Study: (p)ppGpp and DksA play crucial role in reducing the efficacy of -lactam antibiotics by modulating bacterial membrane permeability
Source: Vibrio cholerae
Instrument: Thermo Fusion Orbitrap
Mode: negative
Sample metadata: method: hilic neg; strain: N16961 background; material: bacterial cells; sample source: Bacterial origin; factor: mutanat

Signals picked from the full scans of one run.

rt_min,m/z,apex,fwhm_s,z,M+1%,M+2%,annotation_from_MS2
5.46,924.4870,1.1e5,11,2,106,-,
5.46,500.6579,8.2e4,14,2,45,-,
5.49,147.0297,1.2e6,12,1,5,1,C5H7O5-
5.49,129.0192,3.0e5,12,1,6,-,
5.49,499.6499,6.6e4,12,2,48,-,
5.52,116.0715,5.0e5,16,1,5,-,C5H10NO2-
5.55,188.0564,7.4e4,11,1,9,-,C7H10NO5-
5.58,174.0407,4.1e5,11,1,6,-,
5.58,180.0666,2.4e5,16,-,-,-,
5.61,179.0560,1.9e5,19,1,7,-,
5.61,161.0454,6.4e4,14,-,-,-,
5.64,245.0433,2.8e5,9,1,7,-,C6H14O8P-
5.64,114.0559,2.6e5,14,1,5,-,
5.70,142.9751,3.5e5,66,-,-,-,
5.73,217.0031,2.4e5,48,1,6,2,
5.73,132.9463,9.0e4,30,-,-,-,
5.73,145.0141,7.2e4,7,-,-,-,C5H5O5-
5.76,257.0780,3.0e5,9,-,-,-,C10H13N2O6-
5.76,127.0011,1.3e5,57,1,4,-,
5.78,237.0617,1.0e5,18,1,9,-,C8H13O8-
5.78,185.0455,9.3e4,9,-,-,-,C8H9O5-
5.78,141.0556,7.3e4,9,-,-,-,
5.78,97.0657,6.6e4,9,-,-,-,
5.90,101.0242,2.0e5,12,1,5,-,C4H5O3-
5.90,134.8945,9.8e4,41,-,-,-,
5.90,173.0090,9.3e4,41,-,-,-,C6H5O6-
5.90,257.9345,8.6e4,5,-,-,-,
5.90,188.0564,7.4e4,9,-,-,-,C7H10NO5-
5.93,147.0297,1.6e6,7,1,5,-,C5H7O5-
5.93,174.0407,1.3e6,7,1,6,-,
5.93,331.0551,1.1e6,9,1,11,7,
5.93,257.0781,5.6e5,9,1,11,-,C10H13N2O6-
5.93,129.0192,4.8e5,7,1,7,-,
5.93,369.0109,4.0e5,7,1,11,15,
5.93,403.5558,2.4e5,11,1,5,-,
5.93,315.0812,2.4e5,7,1,11,-,
5.93,353.0370,1.6e5,7,1,10,-,
5.93,554.0203,1.4e5,5,1,14,19,
5.93,516.0643,1.1e5,5,1,15,12,
5.93,184.0017,1.1e5,18,-,-,-,
5.93,382.5505,8.7e4,11,2,34,-,
5.93,219.9785,8.6e4,16,-,-,-,
5.93,538.0463,7.6e4,5,-,-,-,
5.96,146.0458,2.3e7,16,1,5,1,C5H8NO4-
5.96,128.0352,2.5e6,16,1,5,1,
5.96,558.0645,1.2e6,12,1,16,4,C15H22N5O14P2-
5.96,102.0559,1.1e6,16,1,5,-,C4H8NO2-
5.96,267.0182,3.7e5,7,1,8,-,C8H11O8S-
5.96,259.1301,1.6e5,9,1,14,-,
5.96,264.0727,1.1e5,12,-,-,-,C9H14NO8-
5.96,243.0624,1.1e5,7,-,-,-,C9H11N2O6-
5.96,678.0959,9.3e4,9,1,25,-,
5.96,596.0207,8.7e4,11,1,14,-,
5.96,743.0742,8.4e4,7,-,-,-,
5.96,132.8677,6.5e4,16,-,-,-,
5.96,293.0993,6.3e4,9,-,-,-,
5.99,133.0141,1.0e7,14,1,4,1,C4H5O5-
5.99,115.0035,1.2e6,19,1,4,1,
5.99,606.0746,5.1e5,11,1,20,5,
5.99,338.5442,1.9e5,9,1,4,-,
5.99,71.0137,9.9e4,21,-,-,-,
6.02,96.9599,1.7e5,7,-,-,-,
6.02,260.0777,8.9e4,9,1,10,-,
6.05,88.0402,2.1e5,12,-,-,-,
6.05,246.0621,1.8e5,11,1,10,-,
6.05,228.0515,9.6e4,11,1,8,-,
6.08,245.1144,2.5e5,16,1,11,-,
6.08,565.0480,2.4e5,12,1,17,4,Uridine diphosphate glucose; C15H24N2O17P2 [M-H]-
6.11,488.1622,8.0e5,7,1,19,4,
6.11,233.0780,6.2e5,11,1,9,1,
6.11,247.0937,5.0e5,11,1,9,-,C9H15N2O6-
6.11,343.0500,1.5e5,7,-,-,-,
6.11,244.0230,1.2e5,9,-,-,-,
6.11,147.0427,8.6e4,16,-,-,-,
6.11,173.0567,7.6e4,14,-,-,-,
6.11,318.0597,7.5e4,14,1,9,-,
6.11,281.9789,6.6e4,19,-,-,-,
6.11,687.1075,6.1e4,7,1,23,-,
6.11,260.0889,5.9e4,9,-,-,-,
6.14,341.1091,6.8e5,11,1,13,2,
6.14,98.0246,1.9e5,19,1,5,-,
6.14,96.9599,1.7e5,7,-,-,-,
6.14,118.0508,1.4e5,12,-,-,-,C4H8NO3-
6.14,132.0301,1.0e5,14,-,-,-,
6.14,184.9856,7.8e4,21,-,-,-,
6.14,354.0614,6.6e4,11,-,-,-,
6.17,346.0560,1.1e6,18,1,12,1,
6.17,595.6638,1.0e6,9,2,47,-,
6.17,401.1302,5.3e5,11,1,14,2,
6.17,275.0887,2.8e5,9,1,10,-,C10H15N2O7-
6.17,160.0614,2.5e5,14,1,6,-,
6.17,377.0858,2.2e5,11,1,12,32,
6.17,168.9907,1.7e5,12,-,-,-,
6.17,513.1228,1.2e5,7,-,-,-,
6.17,511.1072,1.0e5,7,-,-,-,
6.17,614.6417,8.8e4,9,2,45,-,
6.17,387.1146,8.3e4,11,-,-,-,
6.20,171.0063,9.5e5,16,1,3,-,C3H8O6P-
6.20,323.0287,4.6e5,18,1,10,2,
6.20,229.0120,3.3e5,18,1,5,-,
6.20,535.0846,3.0e5,9,2,36,-,
6.20,154.9750,1.4e5,16,-,-,-,
6.20,482.1023,1.2e5,9,1,12,-,
6.20,524.6265,1.0e5,7,2,46,-,
6.23,300.0491,1.9e5,14,1,8,-,
6.23,138.9801,7.6e4,12,-,-,-,
6.23,217.0831,6.8e4,12,-,-,-,
6.26,290.0996,1.2e5,11,1,13,-,
6.26,243.0988,9.6e4,12,1,9,-,
6.26,426.0224,9.3e4,20,1,12,-,
6.26,227.1038,6.4e4,11,-,-,-,
6.29,259.0226,2.5e6,12,1,7,2,
6.29,145.0617,1.8e5,11,-,-,-,C5H9N2O3-
6.29,519.0524,5.8e4,9,-,-,-,
6.31,191.0197,2.1e6,25,1,6,1,Citric acid; C6H8O7 [M-H]-
6.31,356.9995,3.1e5,11,1,7,-,C6H15O13P2-
6.31,362.0509,2.9e5,16,1,12,-,
6.31,322.0447,2.5e5,14,1,10,-,
6.31,111.0086,2.0e5,23,1,6,-,
6.31,394.9554,7.4e4,11,-,-,-,
6.34,96.9695,2.1e6,18,-,-,-,H2O4P-
6.34,78.9589,3.7e5,16,-,-,-,
6.34,611.1450,3.2e5,9,1,22,6,
6.34,305.0689,3.1e5,9,2,21,-,
6.34,338.9889,1.1e5,25,1,6,-,C6H13O12P2-
6.34,131.0461,1.0e5,11,-,-,-,
6.34,187.1088,8.8e4,14,1,7,-,
6.34,439.0861,8.1e4,7,-,-,-,
6.34,161.0454,6.2e4,11,-,-,-,
6.37,214.0486,5.0e5,9,1,5,-,C5H13NO6P-
6.37,194.9465,4.7e5,12,-,-,-,
6.37,176.9359,2.1e5,11,-,-,-,
6.37,330.8796,1.4e5,16,-,-,-,
6.37,292.9237,8.0e4,11,-,-,-,
6.37,428.8564,6.3e4,12,-,-,-,
6.40,460.2051,1.7e5,9,1,18,-,C18H30N5O9-
6.40,232.9025,1.5e5,16,-,-,-,
6.40,368.8354,7.0e4,18,-,-,-,
6.40,174.0883,6.9e4,9,-,-,-,
6.43,289.1155,1.1e5,11,1,11,-,C10H17N4O6-
6.46,134.8945,6.2e4,35,-,-,-,
6.46,425.0809,5.9e4,11,1,11,-,
6.49,318.1308,1.2e5,9,1,13,-,C12H20N3O7-
6.49,170.9021,8.0e4,32,-,-,-,
6.52,154.0621,1.1e5,19,1,6,-,C6H9N3O2 [M-H]-
6.58,250.1329,2.4e5,9,1,12,34,
6.58,274.1775,7.7e4,11,1,9,-,C12H24N3O4-
6.61,108.9018,6.4e4,35,-,-,-,
6.70,563.1832,1.2e5,9,1,24,-,
6.70,503.1621,1.1e5,9,1,24,-,
6.70,98.9667,6.7e4,53,-,-,-,
6.73,628.1543,8.2e4,9,1,20,-,C19H32N7O13P2-
6.73,121.0293,7.5e4,94,-,-,-,
6.79,116.9723,7.2e4,32,-,-,-,
6.85,235.0759,7.5e4,11,-,-,-,
6.85,155.0016,6.9e4,55,-,-,-,
6.91,665.2151,3.2e5,9,1,26,7,
6.91,189.0880,1.2e5,9,1,8,-,C7H13N2O4-
6.91,725.2362,7.8e4,9,1,27,-,
6.96,141.0168,7.1e5,58,-,-,-,
7.08,142.9750,3.2e6,7,1,3,7,
7.08,294.9030,3.1e5,11,1,6,20,
7.08,132.9462,2.2e5,41,-,-,-,
7.08,296.9186,1.4e5,9,-,-,-,
7.11,156.9906,2.9e7,7,1,4,7,
7.11,352.9449,2.3e6,7,1,11,21,
7.11,254.9678,1.6e6,9,1,6,15,
7.11,310.9342,7.9e5,9,1,6,22,
7.11,408.9109,7.1e5,9,1,9,28,
7.11,506.8880,3.0e5,7,-,-,-,
7.11,392.8800,2.6e5,9,1,7,28,
7.11,240.9521,2.2e5,9,-,-,-,
7.11,588.8355,2.0e5,7,1,10,42,
7.11,490.8568,1.6e5,9,-,-,-,
7.11,686.8106,1.6e5,7,1,8,44,
7.11,394.8955,1.3e5,7,-,-,-,
7.11,128.9594,1.3e5,11,-,-,-,
7.11,508.8861,1.1e5,7,-,-,-,
7.11,646.8748,8.6e4,7,-,-,-,
7.11,158.9699,8.2e4,14,-,-,-,
7.11,492.8721,7.7e4,7,-,-,-,
7.11,604.8666,6.9e4,7,-,-,-,
7.11,550.8787,6.8e4,7,-,-,-,
7.11,134.9432,6.5e4,44,-,-,-,
7.11,328.9004,6.1e4,7,-,-,-,
7.14,450.9230,1.1e6,7,1,10,26,
7.14,157.0092,6.8e5,7,-,-,-,
7.14,157.0112,6.0e5,7,-,-,-,
7.14,338.9294,5.5e5,9,1,7,20,
7.14,157.0135,5.4e5,7,-,-,-,
7.14,156.9670,5.2e5,7,-,-,-,
7.14,156.9650,4.7e5,7,-,-,-,
7.14,548.8988,4.4e5,5,1,11,32,
7.14,436.9068,2.5e5,7,-,-,-,
7.14,534.8827,1.1e5,5,-,-,-,
7.14,784.7898,9.3e4,7,-,-,-,
7.14,354.9252,8.6e4,5,-,-,-,
7.14,452.9023,7.4e4,7,-,-,-,
7.14,438.9049,6.7e4,5,-,-,-,
7.14,574.8195,6.6e4,9,-,-,-,
